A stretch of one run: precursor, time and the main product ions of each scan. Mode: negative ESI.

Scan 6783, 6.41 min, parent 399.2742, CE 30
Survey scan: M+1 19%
# m/z|Int.
59.0139|28
97.9313|100
98.9389|49
100.9338|37
114.9338|52
116.9283|51
129.1217|23
381.1755|38

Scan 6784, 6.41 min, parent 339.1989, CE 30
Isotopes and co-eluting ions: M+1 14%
# m/z|Int.
100.9336|1
116.9284|2
295.1366|1
339.1989|100

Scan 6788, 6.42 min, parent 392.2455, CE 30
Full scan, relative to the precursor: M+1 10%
# m/z|Int.
51.9053|43
134.9093|41
256.2364|100
374.3246|43

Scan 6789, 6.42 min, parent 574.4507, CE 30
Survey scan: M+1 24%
# m/z|Int.
78.9590|1
116.9285|1
279.2320|1
280.2365|1
336.2216|1
402.2430|1
483.1674|1
530.4071|1
556.4444|1
574.4503|100

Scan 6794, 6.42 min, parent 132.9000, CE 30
# m/z|Int.
100.9334|22
115.9204|100
116.9204|3
132.9001|39

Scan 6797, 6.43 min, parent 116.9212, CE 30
# m/z|Int.
99.9256|100

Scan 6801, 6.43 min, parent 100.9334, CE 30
# m/z|Int.
99.9257|1
100.9333|100

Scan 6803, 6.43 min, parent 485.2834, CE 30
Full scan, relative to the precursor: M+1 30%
# m/z|Int.
53.9212|4
80.9521|1
80.9651|1
100.9334|14
101.9338|1
116.9283|12
131.1546|1
294.9543|1
392.3830|1
405.2107|2
485.2813|100

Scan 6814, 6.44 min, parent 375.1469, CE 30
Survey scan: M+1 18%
# m/z|Int.
80.9652|4
82.9445|25
96.9602|10
97.9312|59
98.9390|43
114.9339|100
164.0716|14
265.0743|5
306.0763|8
313.1472|17
331.1581|8
339.1268|19
357.1376|23
375.1457|99

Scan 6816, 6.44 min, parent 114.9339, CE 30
# m/z|Int.
97.9310|1
99.9257|8
114.9338|100

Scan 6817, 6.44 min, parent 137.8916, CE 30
# m/z|Int.
136.8915|5
137.8915|100

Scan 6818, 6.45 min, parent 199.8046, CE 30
# m/z|Int.
99.9258|6
127.0238|2
162.8387|46
164.8358|44
199.8046|100

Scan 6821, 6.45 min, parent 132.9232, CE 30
# m/z|Int.
100.9334|23
115.9204|100
116.9204|3
132.9230|43

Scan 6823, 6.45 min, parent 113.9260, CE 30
# m/z|Int.
44.9982|1
97.9313|3
113.9260|100

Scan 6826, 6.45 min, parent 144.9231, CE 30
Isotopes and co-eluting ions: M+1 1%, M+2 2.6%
# m/z|Int.
100.9334|100
101.9334|2
116.9280|1
144.9230|2

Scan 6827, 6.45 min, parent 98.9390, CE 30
# m/z|Int.
97.9312|1
98.9389|100

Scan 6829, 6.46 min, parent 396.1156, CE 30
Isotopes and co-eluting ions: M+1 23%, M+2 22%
# m/z|Int.
79.0365|2
99.9256|10
100.9343|3
103.9124|24
118.8995|100
119.9073|15
125.8730|3
130.0869|3
135.9019|13
152.9953|3
273.2113|3
316.1530|3
360.1391|45
396.1146|38

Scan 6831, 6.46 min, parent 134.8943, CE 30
# m/z|Int.
134.8676|3
134.8943|100
134.9153|1
134.9213|1

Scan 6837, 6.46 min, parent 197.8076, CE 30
# m/z|Int.
160.8418|24
162.8387|65
197.8075|100

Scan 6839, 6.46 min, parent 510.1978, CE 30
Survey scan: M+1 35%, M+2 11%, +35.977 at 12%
# m/z|Int.
99.0085|11
100.9334|100
101.9335|36
116.9285|9
130.9265|9
146.9213|10
202.9471|8
230.9429|9
231.9435|7
283.2644|11
317.2682|8
446.1964|19
475.1779|11
493.1862|27

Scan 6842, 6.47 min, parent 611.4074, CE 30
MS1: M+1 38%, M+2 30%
# m/z|Int.
100.9337|52
116.9291|54
313.2353|80
314.2408|87
465.3022|77
564.5341|100
565.5355|46

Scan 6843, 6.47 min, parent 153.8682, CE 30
# m/z|Int.
153.8683|100

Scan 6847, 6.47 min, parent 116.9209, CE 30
# m/z|Int.
99.9256|100

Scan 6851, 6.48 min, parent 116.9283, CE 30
# m/z|Int.
99.9257|2
116.9284|100

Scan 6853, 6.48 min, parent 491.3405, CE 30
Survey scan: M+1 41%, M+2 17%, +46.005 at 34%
# m/z|Int.
433.2617|100
434.2642|5

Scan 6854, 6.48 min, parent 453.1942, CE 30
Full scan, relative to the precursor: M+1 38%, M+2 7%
# m/z|Int.
71.0137|8
100.9334|100
110.9536|5
116.9282|71
154.9441|62
172.9544|86
183.8550|5
256.0928|4
279.2309|4
394.2000|5
395.1938|14
407.2790|69
434.2663|25
435.2604|60

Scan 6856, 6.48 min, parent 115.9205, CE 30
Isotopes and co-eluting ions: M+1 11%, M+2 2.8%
# m/z|Int.
99.9255|3
115.9204|100

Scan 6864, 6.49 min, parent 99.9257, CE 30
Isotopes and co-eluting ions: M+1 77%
# m/z|Int.
83.9311|2
99.9256|100

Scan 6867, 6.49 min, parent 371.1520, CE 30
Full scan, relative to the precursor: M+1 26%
# m/z|Int.
100.9334|100
101.9336|1
325.1462|1
327.1634|2

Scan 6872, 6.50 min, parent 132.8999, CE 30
# m/z|Int.
100.9334|23
115.9204|100
116.9205|4
132.9000|42

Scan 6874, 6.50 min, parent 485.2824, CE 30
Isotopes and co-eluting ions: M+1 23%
# m/z|Int.
53.9212|4
80.9649|1
88.9560|1
100.9334|15
116.9282|12
172.8083|1
205.9682|1
243.2880|1
266.8054|1
405.2104|2
462.1857|1
485.2811|100

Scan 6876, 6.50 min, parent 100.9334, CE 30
# m/z|Int.
99.9257|1
100.9334|100

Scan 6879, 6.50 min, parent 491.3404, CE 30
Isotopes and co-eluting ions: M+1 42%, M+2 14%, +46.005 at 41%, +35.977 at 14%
# m/z|Int.
152.9954|1
175.1167|1
433.2621|22
433.3383|1
434.2639|100
435.2626|7

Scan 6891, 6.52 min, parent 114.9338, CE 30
# m/z|Int.
97.9311|2
99.9256|8
114.9338|100

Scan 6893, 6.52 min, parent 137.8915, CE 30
# m/z|Int.
136.8914|4
137.8914|100
138.0189|1

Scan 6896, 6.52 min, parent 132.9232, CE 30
# m/z|Int.
100.9334|22
115.9204|100
116.9203|3
132.9229|43

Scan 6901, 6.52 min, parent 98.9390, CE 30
# m/z|Int.
97.9311|1
98.9389|100

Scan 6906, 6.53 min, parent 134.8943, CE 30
# m/z|Int.
134.8678|2
134.8943|100
134.9153|1
134.9215|1

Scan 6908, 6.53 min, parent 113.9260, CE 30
# m/z|Int.
44.9980|2
46.0016|1
97.9311|3
101.0450|1
113.9260|100

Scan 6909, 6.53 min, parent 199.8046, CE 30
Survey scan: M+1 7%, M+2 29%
# m/z|Int.
99.9258|6
162.8387|47
164.8358|45
199.8046|100

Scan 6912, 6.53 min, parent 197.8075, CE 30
# m/z|Int.
143.0668|1
160.8418|26
162.8387|68
197.8075|100

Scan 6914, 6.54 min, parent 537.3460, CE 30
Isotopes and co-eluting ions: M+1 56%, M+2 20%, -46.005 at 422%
# m/z|Int.
61.9884|28
80.9652|14
96.9597|13
100.9334|15
116.9286|8
144.9232|9
161.0720|7
283.2632|14
309.2794|9
339.8411|7
340.3294|25
433.2616|100
434.2683|9
455.3164|12

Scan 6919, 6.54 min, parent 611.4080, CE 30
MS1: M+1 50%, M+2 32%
# m/z|Int.
81.8922|22
100.9332|43
116.9289|34
196.2271|27
198.7784|21
279.2328|45
295.2265|34
297.2403|45
298.2475|40
313.2376|100
409.6777|23
465.3028|65
564.5365|45
565.5320|26

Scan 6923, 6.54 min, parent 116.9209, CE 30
# m/z|Int.
99.9256|100

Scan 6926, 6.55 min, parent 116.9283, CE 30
# m/z|Int.
99.9256|2
116.9284|100

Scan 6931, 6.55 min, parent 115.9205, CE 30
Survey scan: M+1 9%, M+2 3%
# m/z|Int.
99.9257|3
115.9204|100

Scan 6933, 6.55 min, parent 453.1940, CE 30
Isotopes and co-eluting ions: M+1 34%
# m/z|Int.
99.9258|1
100.9334|100
101.9332|1
115.9208|1
116.9283|13
142.9438|1
154.9439|12
172.9545|18
279.2318|2
363.1625|1
379.1575|2
405.1712|2
407.2793|11

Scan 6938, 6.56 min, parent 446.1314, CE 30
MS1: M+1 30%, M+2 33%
# m/z|Int.
83.9308|1
85.9464|1
99.9254|2
103.9126|6
116.0713|1
118.8995|100
119.9075|20
123.0451|2
135.9023|2
141.9360|2
161.9178|3
378.3011|6
410.1554|4
446.1347|3

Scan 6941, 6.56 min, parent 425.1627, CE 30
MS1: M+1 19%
# m/z|Int.
82.9442|6
97.9312|68
98.9390|100
112.9545|4
114.9339|31
124.9547|9
140.9496|5
155.9368|3
156.9441|4
218.9963|5
237.0066|5
389.1414|6
407.1526|5
425.1613|15

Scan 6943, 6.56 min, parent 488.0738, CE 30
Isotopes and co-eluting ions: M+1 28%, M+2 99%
# m/z|Int.
100.9332|1
101.9335|1
125.8734|3
160.8418|100
453.1049|8
488.0735|58

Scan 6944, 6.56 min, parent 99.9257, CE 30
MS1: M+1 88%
# m/z|Int.
83.9310|2
99.9256|100

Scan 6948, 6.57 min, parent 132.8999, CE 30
# m/z|Int.
100.9334|23
115.9204|100
116.9204|3
132.9001|35

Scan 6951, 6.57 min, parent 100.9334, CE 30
# m/z|Int.
99.9256|1
100.9334|100

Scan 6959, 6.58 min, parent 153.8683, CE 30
# m/z|Int.
59.0781|1
64.9051|1
153.8684|100

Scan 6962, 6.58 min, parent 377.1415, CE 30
# m/z|Int.
96.9602|33
99.9257|62
100.9338|42
116.0718|31
116.9283|92
119.9469|15
131.9621|18
136.1209|16
321.3177|16
341.1176|26
377.1418|100

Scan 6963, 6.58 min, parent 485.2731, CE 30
# m/z|Int.
53.0065|7
53.9212|36
71.1031|6
72.9372|6
100.9334|100
116.9283|83
147.0453|7
158.8462|15
164.0715|39
219.0675|6
336.3235|8
405.2100|23
470.2646|16

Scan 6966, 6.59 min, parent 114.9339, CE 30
# m/z|Int.
97.9309|2
99.9256|10
114.9338|100

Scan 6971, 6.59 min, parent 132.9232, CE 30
# m/z|Int.
100.9333|22
115.9204|100
116.9204|3
132.9229|42

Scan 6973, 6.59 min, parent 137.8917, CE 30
# m/z|Int.
136.8916|4
137.0239|1
137.8638|1
137.8914|100
138.0193|1

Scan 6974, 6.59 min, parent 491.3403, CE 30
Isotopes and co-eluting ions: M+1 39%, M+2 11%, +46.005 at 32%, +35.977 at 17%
# m/z|Int.
196.0375|1
297.2793|12
433.2619|2
434.2640|21
435.2616|100
436.2617|3

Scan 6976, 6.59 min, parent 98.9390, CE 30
# m/z|Int.
97.9311|1
98.9390|100

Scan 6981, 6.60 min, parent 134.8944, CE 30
# m/z|Int.
134.8676|2
134.8944|100
134.9215|1

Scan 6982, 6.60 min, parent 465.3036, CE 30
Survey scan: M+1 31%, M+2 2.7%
# m/z|Int.
96.9599|8
465.3028|100

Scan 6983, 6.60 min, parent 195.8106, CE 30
# m/z|Int.
128.0098|11
158.8465|2
160.8418|88
195.8106|100

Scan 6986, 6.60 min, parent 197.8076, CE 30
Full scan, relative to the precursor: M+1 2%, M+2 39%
# m/z|Int.
160.8418|25
162.8387|67
197.8075|100

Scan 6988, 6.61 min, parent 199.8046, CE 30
# m/z|Int.
99.9256|9
100.9824|1
162.8388|52
164.8358|49
199.8046|100

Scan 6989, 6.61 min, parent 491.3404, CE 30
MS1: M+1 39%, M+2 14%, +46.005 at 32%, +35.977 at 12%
# m/z|Int.
96.9600|1
140.0116|1
196.0373|11
214.0475|2
297.2792|100
298.2843|2
434.2633|2
435.2614|23
436.1818|1
436.2627|50
437.2625|1
458.1275|1

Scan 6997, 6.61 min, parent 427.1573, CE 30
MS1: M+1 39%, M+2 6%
# m/z|Int.
84.9389|6
99.9257|51
100.9334|100
114.9494|2
116.9283|26
126.9488|9
142.9441|3
157.9309|2
158.9392|3
220.9906|3
239.0021|3
391.1326|5
409.1473|4
427.1561|9

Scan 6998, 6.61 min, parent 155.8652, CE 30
# m/z|Int.
41.9984|1
59.0324|1
135.1013|1
155.8654|100

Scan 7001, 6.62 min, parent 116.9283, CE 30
# m/z|Int.
99.9256|2
116.9284|100

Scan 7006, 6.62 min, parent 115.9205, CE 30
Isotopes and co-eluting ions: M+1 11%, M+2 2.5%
# m/z|Int.
99.9256|3
115.9204|100

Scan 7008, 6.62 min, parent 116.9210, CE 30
# m/z|Int.
99.9257|100

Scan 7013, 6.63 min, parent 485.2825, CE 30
# m/z|Int.
53.9212|4
73.0986|1
100.9335|6
116.9283|5
164.0570|1
164.0703|3
182.1436|1
193.9467|1
405.2107|1
485.2817|100

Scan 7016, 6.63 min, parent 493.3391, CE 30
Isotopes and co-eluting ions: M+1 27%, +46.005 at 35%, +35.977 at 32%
# m/z|Int.
96.9601|1
140.0115|1
196.0375|10
214.0481|2
297.2789|95
298.2823|3
434.2646|4
435.2617|41
436.2624|100
437.2607|3
448.3506|3
458.1290|2

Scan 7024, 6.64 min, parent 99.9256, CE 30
# m/z|Int.
83.9310|3
99.9256|100

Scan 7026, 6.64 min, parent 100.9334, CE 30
# m/z|Int.
99.9257|1
100.9334|100
100.9615|1

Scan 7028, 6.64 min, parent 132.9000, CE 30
# m/z|Int.
100.9334|24
115.9205|100
116.9203|3
132.9001|35

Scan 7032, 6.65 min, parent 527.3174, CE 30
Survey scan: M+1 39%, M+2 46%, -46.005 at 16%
# m/z|Int.
74.0301|2
83.8745|2
100.9337|12
101.9335|2
134.8946|2
137.1680|2
329.0951|2
433.2618|100
434.2588|4

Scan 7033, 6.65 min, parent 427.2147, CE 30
# m/z|Int.
84.9385|1
91.0553|3
99.9256|14
100.9334|100
116.9282|8
126.9493|2
147.0448|3
157.9302|1
158.9398|1
164.0713|18
165.0743|4
382.3125|1
383.2196|1
383.3184|1

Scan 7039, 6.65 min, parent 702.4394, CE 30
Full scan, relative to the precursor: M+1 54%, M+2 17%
# m/z|Int.
99.9258|2
116.9283|100
117.9288|4
255.2332|2
655.6074|8
656.6069|3
666.5979|3

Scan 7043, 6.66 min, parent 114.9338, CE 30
# m/z|Int.
97.9310|2
99.9256|11
114.9339|100

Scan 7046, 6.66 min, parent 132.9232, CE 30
# m/z|Int.
100.9334|23
115.9204|100
116.9203|3
132.9230|43

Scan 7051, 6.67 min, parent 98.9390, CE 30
# m/z|Int.
97.9312|1
98.9389|100

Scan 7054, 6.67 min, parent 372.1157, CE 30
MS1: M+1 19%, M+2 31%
# m/z|Int.
83.9309|2
99.9259|10
100.9334|2
103.9125|34
118.8995|31
119.9074|14
135.9025|21
292.1489|3
318.1288|2
326.1082|2
334.1459|2
336.1392|75
336.1919|2
372.1157|100

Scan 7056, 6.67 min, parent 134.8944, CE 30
# m/z|Int.
117.9182|1
134.8944|100

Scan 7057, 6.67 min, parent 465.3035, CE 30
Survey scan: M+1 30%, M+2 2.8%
# m/z|Int.
96.9599|8
465.3027|100

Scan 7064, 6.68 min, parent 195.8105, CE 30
# m/z|Int.
51.9888|1
128.0098|18
130.9927|2
158.8461|2
160.8419|94
166.1811|1
176.8967|2
195.8107|100

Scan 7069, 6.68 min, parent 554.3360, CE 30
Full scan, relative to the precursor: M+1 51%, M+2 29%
# m/z|Int.
61.9883|100
152.9955|10
200.8589|5
201.8594|4
229.1957|3
245.0425|4
255.2331|3
267.2333|3
283.2423|24
298.2759|4
310.2768|3
327.2320|46
494.3605|4
554.3306|5

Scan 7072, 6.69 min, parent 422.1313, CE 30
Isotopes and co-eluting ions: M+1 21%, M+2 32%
# m/z|Int.
83.9311|1
99.9255|2
103.9124|7
118.8995|100
119.9082|4
135.9018|4
141.9364|2
155.9519|3
190.9204|3
195.9829|1
205.1591|1
368.1425|1
386.1557|7
422.1315|12

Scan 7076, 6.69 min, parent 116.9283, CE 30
# m/z|Int.
99.9257|1
116.9284|100

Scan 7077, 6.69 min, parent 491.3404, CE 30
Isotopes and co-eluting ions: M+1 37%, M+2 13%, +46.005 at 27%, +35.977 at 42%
# m/z|Int.
96.9601|1
297.2792|3
426.2997|2
433.2612|2
434.2644|21
435.2617|100
436.2627|3

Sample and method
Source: Mus musculus
Acquired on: Thermo Orbitrap Exploris 120
Sample: dose: 0 mg/kg; time: 8 weeks; extract: 80% methanol-water; material: ileal contents; treatment: saline control (gavage); strain: C57BL/6J
Data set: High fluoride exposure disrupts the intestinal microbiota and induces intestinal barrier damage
